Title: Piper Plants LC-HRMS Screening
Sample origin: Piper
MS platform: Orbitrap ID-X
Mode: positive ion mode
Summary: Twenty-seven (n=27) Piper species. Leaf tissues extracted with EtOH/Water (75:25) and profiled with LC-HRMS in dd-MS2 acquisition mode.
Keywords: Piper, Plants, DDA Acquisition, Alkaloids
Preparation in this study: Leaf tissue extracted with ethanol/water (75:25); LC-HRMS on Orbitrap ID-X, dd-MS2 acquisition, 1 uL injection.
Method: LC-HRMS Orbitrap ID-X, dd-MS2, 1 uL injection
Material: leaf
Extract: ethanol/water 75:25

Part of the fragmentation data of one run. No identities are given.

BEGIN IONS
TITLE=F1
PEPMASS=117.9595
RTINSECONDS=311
58.0653 100
59.0731 63
76.9332 3
END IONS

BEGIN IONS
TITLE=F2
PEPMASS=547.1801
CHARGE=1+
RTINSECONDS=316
123.0439 100
161.0597 18
187.0391 7
199.0400 5
205.0497 7
217.0501 23
233.0812 12
235.0746 7
263.0703 30
277.0888 7
279.0656 5
281.0810 25
295.0606 6
295.0966 10
309.0761 25
323.0550 12
327.0881 7
534.2176 5
END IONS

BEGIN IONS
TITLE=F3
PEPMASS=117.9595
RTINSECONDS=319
58.0649 100
59.0728 59
END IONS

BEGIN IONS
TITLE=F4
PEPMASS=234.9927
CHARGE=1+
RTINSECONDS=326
55.9342 88
57.0697 11
84.0808 4
105.0332 100
149.9767 6
181.9656 9
193.9291 5
END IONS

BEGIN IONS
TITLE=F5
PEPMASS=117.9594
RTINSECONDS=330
58.0649 100
59.0727 63
76.9326 3
END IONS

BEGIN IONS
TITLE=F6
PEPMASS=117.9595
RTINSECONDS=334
58.0650 100
59.0728 63
END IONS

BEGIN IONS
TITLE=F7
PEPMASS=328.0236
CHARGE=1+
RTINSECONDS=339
153.0193 8
161.0607 23
162.0639 19
196.9546 26
212.9496 100
213.9569 12
214.9653 12
224.9863 35
230.9150 11
230.9605 56
240.9458 9
240.9810 64
241.9886 12
253.0170 23
258.9918 39
270.0211 36
284.0009 15
288.0297 13
END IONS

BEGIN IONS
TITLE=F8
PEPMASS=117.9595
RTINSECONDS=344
58.0649 100
59.0727 62
END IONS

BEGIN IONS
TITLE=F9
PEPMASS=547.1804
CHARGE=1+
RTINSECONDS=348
123.0439 12
137.0233 4
147.0441 10
199.0392 5
200.0469 4
201.0551 4
235.0759 7
253.0863 4
263.0708 21
267.0658 8
273.0556 8
281.0816 14
291.0662 54
293.0817 4
309.0767 100
END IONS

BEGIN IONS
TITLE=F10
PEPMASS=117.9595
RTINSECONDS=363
58.0650 100
59.0728 63
END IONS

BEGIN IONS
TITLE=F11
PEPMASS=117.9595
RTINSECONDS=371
58.0649 100
59.0727 64
END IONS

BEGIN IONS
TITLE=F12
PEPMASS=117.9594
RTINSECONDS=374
58.0649 100
59.0727 64
END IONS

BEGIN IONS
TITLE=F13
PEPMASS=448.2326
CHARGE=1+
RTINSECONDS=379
167.0702 7
251.0700 40
253.0854 20
282.1134 4
292.0175 3
297.1118 100
END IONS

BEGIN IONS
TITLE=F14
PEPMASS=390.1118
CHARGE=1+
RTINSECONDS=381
81.0689 4
195.8410 5
202.0341 13
210.1820 4
216.0491 17
244.0446 100
287.0871 25
END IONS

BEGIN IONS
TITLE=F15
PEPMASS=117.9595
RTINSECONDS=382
58.0649 100
59.0727 62
END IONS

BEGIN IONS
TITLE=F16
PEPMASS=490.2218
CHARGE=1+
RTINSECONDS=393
123.0446 50
131.0505 9
147.0448 14
149.0598 7
160.0769 9
162.0922 91
173.0608 8
174.0925 100
176.1080 17
239.8405 5
257.0829 31
380.8385 7
END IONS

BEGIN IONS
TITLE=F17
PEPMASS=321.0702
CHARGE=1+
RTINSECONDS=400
191.0286 11
208.0307 3
209.0390 100
219.0807 7
247.0752 10
275.0709 11
321.0704 43
END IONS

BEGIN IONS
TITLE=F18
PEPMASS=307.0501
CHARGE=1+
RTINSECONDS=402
172.0526 4
192.9943 4
203.9870 8
218.9754 5
220.9899 100
239.0001 20
244.0056 13
END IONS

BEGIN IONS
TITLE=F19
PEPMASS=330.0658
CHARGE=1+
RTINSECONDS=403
202.9798 4
203.9868 11
219.9820 5
220.9897 100
221.9976 7
239.0004 19
244.0058 28
END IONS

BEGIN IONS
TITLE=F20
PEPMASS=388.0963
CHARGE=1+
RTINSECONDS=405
65.9650 3
154.1223 4
187.0214 22
212.0713 4
234.9695 6
235.9771 36
240.0487 14
242.0276 47
249.9558 7
253.9875 7
257.0736 8
258.9932 11
260.9859 5
268.0431 8
285.0700 100
END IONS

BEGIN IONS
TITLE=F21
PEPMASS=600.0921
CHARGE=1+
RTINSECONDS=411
131.0494 7
147.0448 9
165.0540 7
203.9868 9
218.9740 20
275.9719 86
301.9871 9
302.9957 12
333.9933 34
336.0088 9
345.9935 8
352.0028 7
361.9878 100
364.0035 38
379.9978 69
398.0049 10
408.0173 6
426.0423 14
END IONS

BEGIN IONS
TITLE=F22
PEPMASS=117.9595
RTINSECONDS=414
58.0650 100
59.0729 64
95.0490 4
END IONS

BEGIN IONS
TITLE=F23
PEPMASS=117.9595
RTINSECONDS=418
58.0649 100
59.0728 65
END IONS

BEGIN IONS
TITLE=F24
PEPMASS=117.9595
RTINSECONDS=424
58.0649 100
59.0727 63
END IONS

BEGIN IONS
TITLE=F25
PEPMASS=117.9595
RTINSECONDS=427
58.0650 100
59.0728 65
END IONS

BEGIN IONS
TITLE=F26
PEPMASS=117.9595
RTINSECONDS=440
58.0649 100
59.0727 64
END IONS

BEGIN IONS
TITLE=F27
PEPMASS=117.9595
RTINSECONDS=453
58.0649 100
59.0728 64
END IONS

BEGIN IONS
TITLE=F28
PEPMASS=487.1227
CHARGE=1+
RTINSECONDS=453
91.0544 5
103.0546 16
119.0497 12
123.0446 39
131.0497 53
135.0446 5
147.0448 100
148.0522 4
149.0605 63
157.0659 6
161.0606 8
163.0402 6
185.0608 29
249.0932 10
259.0774 5
267.1039 6
277.0881 16
295.0993 11
END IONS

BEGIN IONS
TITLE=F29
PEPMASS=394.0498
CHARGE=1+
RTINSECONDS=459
147.0440 17
189.9723 5
204.0393 8
205.0437 13
217.9669 27
218.9748 15
219.9822 100
220.9894 5
233.9610 14
235.9772 37
236.9859 4
237.9931 37
264.0255 5
320.0141 21
348.0089 38
390.1834 4
END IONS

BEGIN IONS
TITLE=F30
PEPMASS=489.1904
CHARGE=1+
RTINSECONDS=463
123.0439 100
131.0492 8
139.0390 3
147.0437 3
149.0597 11
161.0597 31
187.0753 3
231.1022 3
241.0860 14
253.0862 4
269.1174 9
271.0603 4
279.1017 3
281.1172 11
300.0996 8
311.1272 3
END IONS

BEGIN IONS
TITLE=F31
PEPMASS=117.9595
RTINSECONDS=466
58.0650 100
59.0728 60
95.0489 3
END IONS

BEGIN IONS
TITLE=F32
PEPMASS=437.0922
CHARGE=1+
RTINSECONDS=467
134.9769 4
163.0395 4
218.9748 5
220.8061 5
277.0478 46
278.0543 5
291.0638 16
292.0697 9
303.0651 8
316.0705 18
321.0739 38
323.0882 6
336.0960 9
350.0138 9
381.0957 21
396.1188 100
END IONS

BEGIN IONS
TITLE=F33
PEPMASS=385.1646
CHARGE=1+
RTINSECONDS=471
123.0447 80
137.0605 46
139.0398 56
149.0606 52
151.0399 71
153.0555 35
161.0606 29
167.0713 92
173.0610 32
179.0716 54
181.0873 40
187.0770 22
193.0869 31
201.0923 36
247.0774 100
265.0879 60
293.0833 56
293.1200 25
END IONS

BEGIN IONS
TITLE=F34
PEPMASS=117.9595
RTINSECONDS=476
58.0649 100
59.0727 63
END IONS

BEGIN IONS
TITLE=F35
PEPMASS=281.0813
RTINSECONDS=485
80.0679 4
137.0612 4
165.0707 7
179.0869 40
189.0713 21
197.0969 4
207.0821 42
211.0766 5
217.0664 22
218.0747 4
220.0543 4
221.0606 4
225.0928 14
235.0773 100
238.0653 5
253.0853 8
263.0724 40
266.0598 23
END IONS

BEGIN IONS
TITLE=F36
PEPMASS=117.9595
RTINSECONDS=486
58.0649 100
59.0728 61
95.0490 5
END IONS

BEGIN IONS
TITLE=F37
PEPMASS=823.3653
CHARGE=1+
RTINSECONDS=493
303.0628 15
318.0837 6
321.0692 3
323.0880 25
336.0953 4
337.1036 4
367.1148 28
377.1360 8
382.1385 100
423.1773 55
469.3870 3
END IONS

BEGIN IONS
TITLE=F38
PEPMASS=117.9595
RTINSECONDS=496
58.0649 100
59.0727 65
END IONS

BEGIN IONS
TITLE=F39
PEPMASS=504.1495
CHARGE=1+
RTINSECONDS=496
83.0131 4
111.0082 5
123.0447 9
129.0190 6
131.0498 6
139.0398 6
143.0348 5
147.0451 12
149.0605 6
165.0557 7
249.0930 46
266.0833 4
271.0990 11
277.0883 100
295.0993 34
306.1153 13
310.1099 9
324.1257 13
END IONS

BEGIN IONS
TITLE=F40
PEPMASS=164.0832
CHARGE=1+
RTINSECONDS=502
55.0184 100
55.9349 10
72.9378 7
77.0394 11
78.0471 34
79.0549 17
82.0145 7
91.0551 71
93.0708 47
95.0500 43
100.0254 8
103.0552 86
104.0631 65
105.0709 12
121.0661 81
131.0505 43
133.0665 10
149.0615 42
END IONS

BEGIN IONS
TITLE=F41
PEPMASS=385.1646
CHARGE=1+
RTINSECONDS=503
197.0598 54
201.0549 52
213.0554 35
214.0629 51
215.0709 39
228.0423 45
241.0502 76
241.0863 39
242.0580 100
242.0941 35
243.0658 36
252.0424 72
265.0865 52
269.0453 68
269.0814 39
270.0531 48
270.0895 56
298.0846 52
END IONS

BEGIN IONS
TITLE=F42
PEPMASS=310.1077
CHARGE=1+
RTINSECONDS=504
87.0559 3
107.1233 3
131.0487 5
137.0235 6
180.0897 4
241.0746 7
252.0633 5
254.0455 68
254.0727 6
255.0916 4
266.0823 6
267.0902 11
268.0614 7
268.0963 4
269.0695 16
292.0967 6
310.1086 100
END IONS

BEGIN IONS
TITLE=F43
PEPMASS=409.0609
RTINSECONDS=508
147.0441 5
174.0676 3
184.0495 4
189.0523 100
215.0682 9
218.9746 4
219.9822 4
220.9901 4
221.9977 3
237.9927 6
239.0004 6
240.0081 6
263.0311 5
350.0249 4
364.1278 15
END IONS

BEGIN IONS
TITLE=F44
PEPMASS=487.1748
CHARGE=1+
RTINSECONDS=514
123.0447 100
131.0497 9
137.0606 8
147.0449 36
149.0607 15
153.0552 19
161.0607 26
165.0564 8
227.0734 7
251.0721 8
265.0856 9
277.0870 7
281.0831 10
295.0981 12
295.1360 15
337.1457 63
377.1012 10
419.1138 7
END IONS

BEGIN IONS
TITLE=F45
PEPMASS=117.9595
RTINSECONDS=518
58.0649 100
59.0727 63
END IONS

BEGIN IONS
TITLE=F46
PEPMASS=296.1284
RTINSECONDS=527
123.0447 4
157.0656 5
158.0690 6
173.0849 6
185.0611 4
186.0640 7
199.1004 13
209.0848 3
210.0933 13
214.0516 4
226.0882 39
227.0958 23
250.0951 4
254.0833 4
255.0909 100
END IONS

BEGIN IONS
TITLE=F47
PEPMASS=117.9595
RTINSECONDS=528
58.0649 100
59.0727 63
END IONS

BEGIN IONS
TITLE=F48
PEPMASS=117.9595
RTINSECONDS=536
58.0649 100
59.0728 63
END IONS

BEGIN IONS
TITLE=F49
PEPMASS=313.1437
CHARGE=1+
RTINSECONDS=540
103.0547 4
121.0652 4
123.0447 100
131.0499 9
137.0606 50
145.0658 5
147.0449 3
149.0605 9
161.0609 3
163.0766 4
171.0817 4
175.0766 5
177.0922 17
203.0718 12
203.1079 12
243.0671 3
END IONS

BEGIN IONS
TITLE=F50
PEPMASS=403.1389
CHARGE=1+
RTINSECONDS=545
68.9973 69
115.0031 20
123.0445 6
142.9984 78
143.0347 7
175.0394 6
176.0481 59
204.0795 100
227.0356 16
231.0671 13
255.0316 16
255.0658 6
273.0433 8
273.0764 7
283.0624 31
301.0739 8
321.0990 25
362.1341 7
END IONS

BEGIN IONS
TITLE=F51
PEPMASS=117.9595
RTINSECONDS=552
58.0649 100
59.0727 60
END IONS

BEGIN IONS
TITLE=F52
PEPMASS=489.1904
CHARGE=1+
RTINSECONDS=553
83.0493 32
103.0546 26
123.0446 100
131.0499 86
147.0447 37
149.0607 73
161.0607 46
173.0610 50
211.0774 23
315.1053 25
338.0952 22
342.0906 23
343.0989 33
356.1073 39
367.0989 29
368.1073 27
379.1364 35
384.1022 59
END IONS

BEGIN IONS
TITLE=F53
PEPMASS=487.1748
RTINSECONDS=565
123.0438 29
147.0439 44
161.0596 100
173.0597 40
183.0807 24
185.0597 27
189.0547 24
197.0595 34
211.0756 65
223.0756 33
225.0915 63
229.0500 23
237.0915 27
254.0580 22
265.0865 21
319.0979 21
343.0971 24
344.1051 30
END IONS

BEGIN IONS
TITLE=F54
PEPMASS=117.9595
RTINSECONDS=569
58.0649 100
59.0727 65
END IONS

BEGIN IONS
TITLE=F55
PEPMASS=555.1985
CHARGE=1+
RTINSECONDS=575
381.0745 57
383.0540 15
391.0567 6
395.0906 6
396.0550 6
409.0690 62
422.0753 9
423.0843 27
424.0876 8
425.1045 6
427.1194 8
439.0789 14
441.0949 18
468.1182 50
469.1264 100
470.1339 20
485.1214 41
514.1606 25
END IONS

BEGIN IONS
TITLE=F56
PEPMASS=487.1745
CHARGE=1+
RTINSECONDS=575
123.0439 79
147.0439 44
161.0596 100
173.0598 44
183.0806 29
185.0597 27
187.0391 26
189.0548 32
197.0597 41
199.0754 24
211.0756 72
223.0756 40
225.0914 62
237.0915 44
319.0970 30
325.0865 25
343.0969 29
344.1050 33
END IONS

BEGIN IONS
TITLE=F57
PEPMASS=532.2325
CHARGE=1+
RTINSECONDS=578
123.0440 11
146.0604 9
147.0434 7
149.0606 8
161.0596 20
167.0706 8
213.0556 9
222.0915 8
237.0909 20
244.1329 9
254.1180 19
299.1146 13
344.1288 22
388.1557 16
389.1631 100
399.1094 6
445.1504 11
491.1972 7
END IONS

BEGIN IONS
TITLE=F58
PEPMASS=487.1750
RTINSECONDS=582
123.0447 100
131.0497 21
145.0659 25
147.0449 54
161.0607 96
173.0607 30
185.0613 25
197.0611 26
211.0770 35
219.0827 28
223.0773 41
225.0929 46
237.0930 43
249.0930 24
265.0879 70
293.0833 35
327.1042 20
374.1184 29
END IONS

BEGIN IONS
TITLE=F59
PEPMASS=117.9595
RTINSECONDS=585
58.0649 100
59.0728 62
END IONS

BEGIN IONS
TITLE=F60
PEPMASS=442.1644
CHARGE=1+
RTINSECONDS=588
123.0438 18
161.0596 35
173.0596 19
197.0602 17
200.1075 16
210.0920 23
211.0756 15
212.0802 18
224.1074 47
226.0882 31
237.0905 19
255.0894 28
288.1029 18
328.1328 20
330.1136 40
344.1287 19
345.1364 100
373.1302 17
END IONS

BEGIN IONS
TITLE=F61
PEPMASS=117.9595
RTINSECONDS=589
58.0649 100
59.0727 61
END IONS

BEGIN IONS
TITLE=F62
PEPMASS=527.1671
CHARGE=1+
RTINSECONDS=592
171.0418 22
326.0757 14
331.7676 5
337.0687 9
338.0770 33
399.0847 28
409.0674 10
411.0846 7
414.1092 7
427.0794 45
429.0925 12
439.0798 12
440.0862 7
457.0894 6
458.1346 21
468.1200 17
486.1289 100
527.1685 16
END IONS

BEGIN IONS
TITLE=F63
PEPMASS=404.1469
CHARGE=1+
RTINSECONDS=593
85.0645 100
275.0553 4
319.0821 23
320.0888 7
332.0894 27
END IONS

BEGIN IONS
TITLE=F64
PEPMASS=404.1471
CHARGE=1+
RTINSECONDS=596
85.0645 100
274.0480 37
319.0820 26
320.0890 7
332.0894 32
END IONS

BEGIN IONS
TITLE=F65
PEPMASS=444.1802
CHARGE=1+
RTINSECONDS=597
161.0597 5
173.0837 11
186.0915 5
226.0867 8
228.0660 20
229.0738 8
239.0945 14
242.0816 10
252.1023 6
317.1051 9
318.1128 100
332.1281 6
346.1442 7
358.1438 56
374.1011 6
374.1402 8
375.1470 10
403.1422 10
END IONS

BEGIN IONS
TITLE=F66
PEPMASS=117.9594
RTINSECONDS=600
58.0649 100
59.0727 63
95.0488 4
END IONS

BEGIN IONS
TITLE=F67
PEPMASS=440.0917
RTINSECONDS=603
123.0437 11
147.0439 9
149.0590 8
169.0258 16
170.0295 12
171.0415 21
172.0449 14
186.0650 100
187.0685 81
203.9868 8
215.0679 47
216.0715 47
218.9739 12
219.9820 12
238.9996 7
247.0063 11
369.0420 12
396.0661 7
END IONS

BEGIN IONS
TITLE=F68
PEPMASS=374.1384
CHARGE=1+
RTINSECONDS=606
70.0733 5
109.1498 5
123.0433 12
131.0487 7
137.0229 10
147.0442 7
149.0590 6
163.1257 6
270.1494 7
276.1026 7
288.1031 6
305.1050 6
333.0997 100
374.1394 33
END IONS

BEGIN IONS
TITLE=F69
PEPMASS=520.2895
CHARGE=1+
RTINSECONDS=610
147.0428 3
161.0588 4
223.0748 4
235.0749 5
246.1485 3
251.0697 7
263.0710 4
267.0644 14
269.0805 5
279.0662 5
279.1009 4
295.0956 18
297.1113 12
313.1061 3
341.1372 100
END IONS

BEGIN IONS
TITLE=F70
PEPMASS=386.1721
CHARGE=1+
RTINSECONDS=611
102.0461 4
119.0489 8
120.0567 8
130.0411 9
131.0490 8
132.0568 8
136.0515 3
137.0595 6
145.0647 6
147.0440 25
148.0517 100
149.0595 5
150.0673 12
159.0439 3
163.0388 4
165.0547 8
205.0861 11
235.0756 3
END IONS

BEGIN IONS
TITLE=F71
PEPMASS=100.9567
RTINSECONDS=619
58.0287 9
59.0602 100
60.0442 39
END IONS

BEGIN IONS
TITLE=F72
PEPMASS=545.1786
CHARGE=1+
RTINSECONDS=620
171.0415 29
186.0649 32
189.0519 3
245.0783 5
319.0938 25
334.1172 100
383.0891 10
483.1739 4
END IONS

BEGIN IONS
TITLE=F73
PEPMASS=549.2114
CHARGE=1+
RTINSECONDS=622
123.0438 41
145.0646 96
147.0439 52
161.0596 75
171.0803 31
173.0597 30
187.0754 30
199.0753 56
211.0753 37
213.0549 30
223.0757 38
237.0549 79
239.0703 35
265.0859 100
267.0652 31
277.0866 39
279.0656 79
503.1703 33
END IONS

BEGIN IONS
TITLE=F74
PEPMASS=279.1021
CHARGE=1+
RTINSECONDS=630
167.0868 17
181.1024 13
190.0790 15
205.1026 33
209.0976 12
218.0746 15
219.0585 18
222.0690 24
223.0774 12
223.1134 17
233.0979 47
236.0853 32
250.0645 37
251.0726 47
251.1086 100
261.0933 15
264.0802 19
279.1032 42
END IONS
